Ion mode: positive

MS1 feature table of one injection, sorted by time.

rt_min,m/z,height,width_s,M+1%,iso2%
0.60,159.970,8.1e0,4,-,-
0.60,102.016,5.1e0,4,-,-
0.60,155.000,5.1e0,5,-,-
0.61,236.944,6.1e0,3,-,-
0.63,143.960,1.7e1,6,-,-
0.64,128.956,3.2e1,3,-,-
0.65,112.966,5.8e0,5,-,-
0.65,112.116,5.1e0,2,-,-
0.68,146.171,4.5e1,4,-,-
0.70,185.968,4.1e1,4,-,-
0.70,152.043,3.1e1,3,-,-
0.70,898.811,2.5e1,5,-,-
0.71,726.875,4.3e1,3,-,-
0.71,443.889,4.1e1,3,-,-
0.71,483.864,3.3e1,3,-,-
0.71,757.835,3.3e1,2,-,-
0.71,110.312,2.8e1,3,-,-
0.71,454.899,2.7e1,2,-,-
0.71,725.871,2.7e1,3,-,-
0.71,681.833,2.4e1,3,-,-
0.71,901.799,2.3e1,4,-,-
0.71,156.018,1.8e1,4,-,-
0.71,753.896,1.8e1,4,-,-
0.71,679.831,1.5e1,3,-,-
0.72,442.886,4.2e1,3,-,-
0.72,482.866,3.7e1,3,-,-
0.72,123.045,3.6e1,3,-,-
0.72,785.840,3.6e1,4,-,-
0.72,327.905,3.5e1,4,-,-
0.72,105.007,2.8e1,5,-,-
0.72,242.002,2.5e1,4,-,-
0.72,186.964,1.8e1,5,-,-
0.72,354.948,1.8e1,3,-,-
0.73,481.862,4.4e1,4,-,-
0.73,226.992,4.2e1,4,-,-
0.73,133.004,2.8e1,5,-,-
0.73,784.834,2.8e1,4,-,-
0.73,149.957,2.5e1,6,-,-
0.73,369.881,2.1e1,3,-,-
0.74,130.021,3.3e1,3,-,-
0.74,116.989,1.7e1,4,-,-
0.85,120.071,4.8e1,3,-,-
0.86,134.055,4.4e1,4,-,-
0.91,120.068,3.1e1,4,-,-
0.92,134.047,3.5e1,7,-,-
0.92,157.015,3.2e1,5,-,-
0.92,115.043,2.7e1,4,-,-
0.93,152.061,4.5e1,2,-,-
0.93,304.163,1.7e1,7,-,-
0.95,805.196,3.7e1,4,-,-
0.95,455.116,2.7e1,3,-,-
0.96,1201.254,4.8e1,2,-,-
0.97,261.063,4.3e1,3,-,-
0.97,624.083,3.8e1,3,-,-
0.98,625.083,3.6e1,3,-,-
0.98,519.008,3.3e1,3,-,-
0.98,189.042,1.6e1,4,-,-
0.99,210.946,3.0e1,7,-,-
1.00,898.080,1.4e1,3,-,-
1.00,433.035,1.1e1,5,-,-
1.01,652.948,1.7e1,4,-,-
1.01,499.122,3.3e1,7,-,-
1.01,174.894,2.8e1,5,-,-
1.01,455.016,2.6e1,8,-,-
1.01,476.166,1.8e1,5,-,-
1.02,805.189,1.9e1,3,-,-
1.03,463.068,2.2e1,6,-,-
1.04,495.024,2.6e1,5,-,-
1.04,134.050,2.5e1,6,-,-
1.04,494.034,1.6e1,7,-,-
1.04,184.081,1.3e1,4,-,-
1.04,145.058,9.1e0,5,-,-
1.04,435.011,8.1e0,5,-,-
1.05,776.132,1.4e1,3,-,-
1.05,203.063,1.1e1,4,-,-
1.06,264.029,2.9e1,4,-,-
1.06,348.071,1.8e1,3,-,-
1.06,306.013,1.1e1,4,-,-
1.07,533.080,5.1e0,4,-,-
1.07,123.047,2.3e1,7,-,-
1.09,230.999,2.8e1,5,-,-
1.09,334.970,1.3e1,2,-,-
1.11,299.004,8.1e0,6,-,-
1.11,104.070,7.1e0,6,-,-
1.12,396.042,2.9e1,5,-,-
1.12,553.041,8.1e0,4,-,-
1.13,277.973,4.9e1,6,-,-
1.13,203.049,1.3e1,3,-,-
1.15,476.175,1.1e1,3,-,-
1.15,304.154,7.1e0,5,-,-
1.16,210.941,1.5e1,4,-,-
1.16,138.062,1.4e1,5,-,-
1.18,123.049,3.6e1,6,-,-
1.18,393.991,1.7e1,5,-,-
1.18,145.054,8.1e0,6,-,-
1.18,165.060,3.6e1,9,-,-
1.18,557.132,7.1e0,8,-,-
1.19,215.020,2.2e1,4,-,-
1.19,437.983,1.0e1,3,-,-
1.19,124.047,7.1e0,5,-,-
1.20,139.009,3.5e1,4,-,-
1.20,127.045,1.5e1,9,-,-
1.20,175.123,1.2e1,4,-,-
1.20,130.968,8.4e0,5,-,-
1.20,451.981,8.1e0,5,-,-
1.20,104.054,5.1e0,4,-,-
1.21,543.136,4.8e1,4,-,-
1.21,158.966,1.1e1,5,-,-
1.22,428.031,8.8e0,3,-,-
1.22,105.112,7.4e0,8,-,-
1.22,121.071,5.1e0,5,-,-
1.23,141.965,2.1e1,3,-,-
1.23,305.146,1.2e1,5,-,-
1.23,109.030,7.1e0,4,-,-
1.24,129.022,4.1e1,11,-,-
1.25,119.088,6.1e0,4,-,-
1.26,589.086,1.5e1,10,-,-
1.26,175.033,9.1e0,7,-,-
1.27,113.966,1.6e1,6,-,-
1.28,382.094,4.6e1,4,-,-
1.30,588.070,1.5e1,5,-,-
1.31,101.026,2.1e1,4,-,-
1.31,128.957,1.6e1,9,-,-
1.32,138.058,1.2e1,8,-,-
1.33,136.065,4.2e1,3,-,-
1.33,152.060,3.9e1,5,-,-
1.33,278.040,1.2e1,5,-,-
1.33,143.034,1.1e1,3,-,-
1.34,124.043,4.3e1,2,-,-
1.34,115.045,1.9e1,4,-,-
1.34,143.959,8.1e0,7,-,-
1.35,147.035,1.1e1,4,-,-
1.36,365.112,2.4e1,2,-,-
1.37,141.960,2.3e1,13,-,-
1.37,544.084,1.0e1,6,-,-
1.37,201.961,1.0e1,3,-,-
1.40,391.964,1.1e1,5,-,-
1.40,175.126,7.1e0,4,-,-
1.40,193.943,6.1e0,4,-,-
1.41,104.057,4.7e1,7,-,-
1.41,165.057,4.4e1,10,-,-
1.41,130.971,1.6e1,7,-,-
1.41,128.957,1.6e1,4,-,-
1.41,131.057,6.1e0,4,-,-
1.42,123.049,4.1e1,4,-,-
1.42,175.028,1.7e1,5,-,-
1.43,157.019,3.2e1,9,-,-
1.43,269.988,1.2e1,3,-,-
1.45,143.968,8.3e0,4,-,-
1.45,447.981,7.6e0,4,-,-
1.45,299.003,5.1e0,4,-,-
1.46,281.990,1.0e1,4,-,-
1.47,170.024,2.1e1,3,-,-
1.48,123.009,2.1e1,5,-,-
1.48,544.069,1.2e1,2,-,-
1.48,307.087,1.1e1,7,-,-
1.48,140.005,9.1e0,5,-,-
1.49,228.047,3.7e1,2,-,-
1.49,461.985,2.5e1,3,-,-
1.50,141.021,3.3e1,7,-,-
1.50,247.136,2.0e1,3,-,-
1.50,115.041,1.5e1,6,-,-
1.51,291.962,1.2e1,5,-,-
1.51,694.922,9.1e0,5,-,-
1.51,187.108,1.8e1,3,-,-
1.52,440.000,4.3e1,5,-,-
1.52,277.040,4.3e1,10,-,-
1.52,147.029,3.5e1,3,-,-
1.52,145.050,6.6e0,6,-,-
1.53,406.154,2.9e1,3,-,-
1.53,248.042,2.2e1,4,-,-
1.53,287.982,2.0e1,2,-,-
1.53,232.999,1.5e1,4,-,-
1.53,446.988,1.2e1,2,-,-
1.55,201.959,2.0e1,7,-,-
1.56,229.159,4.6e1,5,-,-
1.56,673.189,4.2e1,5,-,-
1.56,291.962,1.2e1,5,-,-
1.56,118.084,7.1e0,2,-,-
1.56,426.003,5.1e0,4,-,-
1.56,130.968,1.8e1,4,-,-
1.56,106.052,6.3e0,5,-,-
1.57,127.041,7.4e0,4,-,-
1.58,241.163,5.1e0,5,-,-
1.59,141.965,3.0e1,6,-,-
1.61,228.973,2.3e1,3,-,-
1.61,113.969,2.1e1,17,-,-
1.61,120.067,7.1e0,8,-,-
1.62,153.046,1.2e1,4,-,-
1.62,170.089,1.1e1,4,-,-
1.62,184.074,6.1e0,4,-,-
1.62,260.973,6.1e0,4,-,-
1.64,130.055,4.7e1,3,-,-
1.64,381.086,2.7e1,6,-,-
1.66,147.050,2.1e1,8,-,-
1.67,143.963,1.8e1,5,-,-
1.67,170.083,1.3e1,3,-,-
1.67,394.003,6.1e0,4,-,-
1.67,166.059,2.2e1,4,-,-
1.67,114.978,9.6e0,8,-,-
1.68,112.967,7.1e0,5,-,-
1.69,185.958,6.1e0,6,-,-
1.70,128.954,2.2e1,11,-,-
1.70,643.186,1.3e1,4,-,-
1.70,119.048,6.8e0,4,-,-
1.71,183.089,1.1e1,6,-,-
1.73,104.111,1.5e1,8,-,-
1.73,139.012,1.5e1,6,-,-
1.73,276.001,8.1e0,4,-,-
1.74,141.963,4.3e1,18,-,-
1.74,158.966,3.7e1,9,-,-
1.74,127.040,1.3e1,6,-,-
1.76,348.076,2.7e1,3,-,-
1.76,130.967,2.2e1,3,-,-
1.76,111.010,1.1e1,3,-,-
1.76,142.972,7.1e0,4,-,-
1.79,166.059,4.1e1,5,-,-
1.81,385.094,4.5e1,3,-,-
1.81,313.577,3.1e1,3,-,-
1.81,698.082,1.2e1,3,-,-
1.81,190.073,1.1e1,3,-,-
1.82,248.043,8.1e0,5,-,-
1.83,143.961,9.2e0,5,-,-
1.83,129.019,9.1e0,4,-,-
1.84,333.149,3.6e1,3,-,-
1.84,169.020,1.8e1,4,-,-
1.84,245.080,1.7e1,4,-,-
1.84,102.098,6.1e0,4,-,-
1.85,199.934,5.8e0,4,-,-
1.86,673.204,7.1e0,4,-,-
1.88,666.090,4.6e1,5,-,-
1.88,189.959,2.3e1,3,-,-
1.88,486.127,1.7e1,4,-,-
1.89,152.059,3.7e1,4,-,-
1.89,298.571,2.8e1,3,-,-
1.89,221.100,1.9e1,4,-,-
1.89,668.081,1.0e1,5,-,-
1.89,328.153,2.0e1,2,-,-
1.91,247.138,4.0e1,5,-,-
1.91,242.159,9.1e0,3,-,-
1.91,494.188,6.1e0,2,-,-
1.92,111.029,9.1e0,3,-,-
1.93,159.031,1.5e1,3,-,-
1.94,169.016,3.1e1,4,-,-
1.94,322.595,7.1e0,4,-,-
1.95,308.097,1.4e1,2,-,-
1.95,260.168,4.4e1,3,-,-
1.96,121.070,2.4e1,4,-,-
1.98,241.162,3.6e1,7,-,-
1.98,141.960,2.7e1,4,-,-
1.98,128.954,2.2e1,5,-,-
1.98,544.199,7.1e0,4,-,-
1.99,219.142,2.9e1,2,-,-
1.99,102.092,7.1e0,4,-,-
2.00,158.967,4.1e1,8,-,-
2.00,130.971,2.7e1,4,-,-
2.00,186.959,1.4e1,3,-,-
2.00,111.027,8.8e0,4,-,-
2.01,233.153,4.8e1,4,-,-
2.02,116.074,2.6e1,6,-,-
2.02,193.133,9.1e0,4,-,-
2.03,116.077,2.5e1,4,-,-
2.05,276.164,9.4e0,4,-,-
2.05,447.210,2.4e1,4,-,-
2.05,474.224,2.0e1,3,-,-
2.05,129.060,5.1e0,5,-,-
2.06,253.122,1.3e1,4,-,-
2.07,136.072,1.0e1,4,-,-
2.09,143.121,1.5e1,2,-,-
2.09,317.193,9.6e0,4,-,-
2.11,184.065,2.3e1,5,-,-
2.11,147.086,6.1e0,3,-,-
2.11,288.214,2.2e1,3,-,-
2.11,171.038,1.4e1,5,-,-
2.11,115.969,6.4e0,5,-,-
2.13,111.021,9.1e0,6,-,-
2.13,112.961,6.1e0,4,-,-
2.15,113.969,3.4e1,5,-,-
2.15,241.159,2.1e1,5,-,-
2.15,123.046,1.0e1,5,-,-
2.15,361.194,5.1e0,4,-,-
2.16,154.991,5.1e0,5,-,-
2.16,203.146,3.1e1,2,-,-
2.17,478.116,3.8e1,5,-,-
2.17,338.081,9.1e0,6,-,-
2.18,130.970,3.4e1,15,-,-
2.18,482.113,1.5e1,4,-,-
2.18,120.079,9.1e0,9,-,-
2.19,141.962,4.8e1,29,-,-
2.22,284.162,9.1e0,7,-,-
2.22,114.973,8.8e0,4,-,-
2.23,269.117,3.4e1,4,-,-
2.24,100.514,5.1e0,6,-,-
2.24,129.025,5.1e0,6,-,-
2.26,127.044,7.3e0,6,-,-
2.27,279.110,8.1e0,4,-,-
2.27,158.011,1.3e1,9,-,-
2.27,147.084,7.1e0,4,-,-
2.28,113.969,4.1e1,18,-,-
2.28,356.032,1.9e1,5,-,-
2.28,136.067,6.1e0,5,-,-
2.30,141.065,1.9e1,3,-,-
2.30,140.048,1.2e1,6,-,-
2.30,320.197,1.1e1,3,-,-
2.30,112.019,5.1e0,5,-,-
2.31,100.510,8.1e0,3,-,-
2.31,142.974,7.1e0,5,-,-
2.33,389.218,1.4e1,5,-,-
2.33,117.936,8.1e0,3,-,-
2.33,186.960,1.3e1,5,-,-
2.33,152.066,7.1e0,6,-,-
2.33,148.062,5.1e0,4,-,-
2.34,283.139,4.7e1,4,-,-
2.36,179.053,3.6e1,6,-,-
2.36,271.083,3.4e1,4,-,-
2.37,115.964,6.1e0,10,-,-
2.38,128.953,3.1e1,7,-,-
2.38,215.143,2.4e1,5,-,-
2.38,111.019,1.3e1,8,-,-
2.38,162.024,1.1e1,3,-,-
2.38,145.932,8.3e0,5,-,-
2.39,459.211,3.5e1,5,-,-
2.40,202.958,7.1e0,6,-,-
2.41,535.144,2.3e1,4,-,-
2.42,300.173,1.3e1,2,-,-
2.42,102.017,6.1e0,10,-,-
2.43,130.969,4.2e1,8,-,-
2.43,139.992,9.1e0,3,-,-
2.43,102.097,6.1e0,4,-,-
2.44,115.969,9.1e0,6,-,-
2.44,554.739,8.1e0,3,-,-
2.44,117.938,7.1e0,5,-,-
2.44,169.051,3.9e1,5,-,-
2.45,290.172,1.0e1,3,-,-
2.45,117.932,7.1e0,5,-,-
2.46,234.078,8.3e0,3,-,-
2.46,118.091,8.1e0,3,-,-
2.47,268.118,7.2e0,6,-,-
2.48,171.158,1.0e1,4,-,-
2.49,348.182,1.3e1,5,-,-
2.49,116.076,2.7e1,3,-,-
2.49,182.972,8.6e0,3,-,-
2.50,111.023,8.9e0,3,-,-
2.50,159.969,7.5e0,4,-,-
2.50,295.116,5.1e0,5,-,-
2.51,180.099,1.0e1,4,-,-
2.54,223.951,5.1e0,4,-,-
2.55,201.127,6.6e0,5,-,-
2.55,107.050,2.8e1,4,-,-
2.55,482.214,2.4e1,3,-,-
2.55,746.402,1.5e1,4,-,-
2.56,452.185,2.3e1,4,-,-
2.56,446.243,7.1e0,5,-,-
2.59,137.063,4.1e1,3,-,-
2.59,114.970,1.3e1,5,-,-
2.59,436.163,9.1e0,3,-,-
2.60,338.111,3.9e1,5,-,-
2.61,307.084,8.1e0,4,-,-
2.63,384.018,1.5e1,4,-,-
2.64,112.959,7.1e0,6,-,-
2.65,137.027,2.4e1,3,-,-
2.65,406.151,8.1e0,4,-,-
2.65,130.055,8.1e0,6,-,-
2.66,261.051,4.6e1,3,-,-
2.66,157.135,1.3e1,4,-,-
2.66,401.231,7.8e0,3,-,-
2.68,340.157,8.1e0,3,-,-
2.68,111.988,7.2e0,9,-,-
2.69,110.022,6.2e0,5,-,-
2.70,166.094,3.4e1,4,-,-
2.70,169.980,8.1e0,4,-,-
2.71,202.112,4.1e1,3,-,-
2.71,185.000,6.1e0,4,-,-
2.71,128.952,3.1e1,3,-,-
2.71,100.509,5.1e0,5,-,-
2.75,112.019,7.1e0,13,-,-
2.75,171.996,7.1e0,5,-,-
2.76,116.074,7.1e0,7,-,-
2.77,516.243,2.9e1,7,-,-
2.78,389.210,6.1e0,4,-,-
2.79,422.175,2.7e1,3,-,-
2.81,276.161,1.1e1,4,-,-
2.82,141.964,3.7e1,15,-,-
2.83,113.968,4.1e1,23,-,-
2.83,177.057,9.8e0,3,-,-
2.84,159.030,2.6e1,4,-,-
2.84,100.509,8.1e0,8,-,-
2.84,149.953,5.6e0,4,-,-
2.86,132.104,2.8e1,4,-,-
2.87,130.971,3.7e1,24,-,-
2.87,186.956,2.4e1,9,-,-
2.87,145.934,1.2e1,5,-,-
2.87,112.959,6.1e0,9,-,-
2.88,189.129,3.9e1,3,-,-
2.90,213.160,1.5e1,4,-,-
2.93,314.186,2.9e1,3,-,-
2.93,111.022,2.5e1,37,-,-
2.93,145.928,1.0e1,5,-,-
2.93,112.015,7.2e0,12,-,-
2.94,388.225,1.7e1,4,-,-
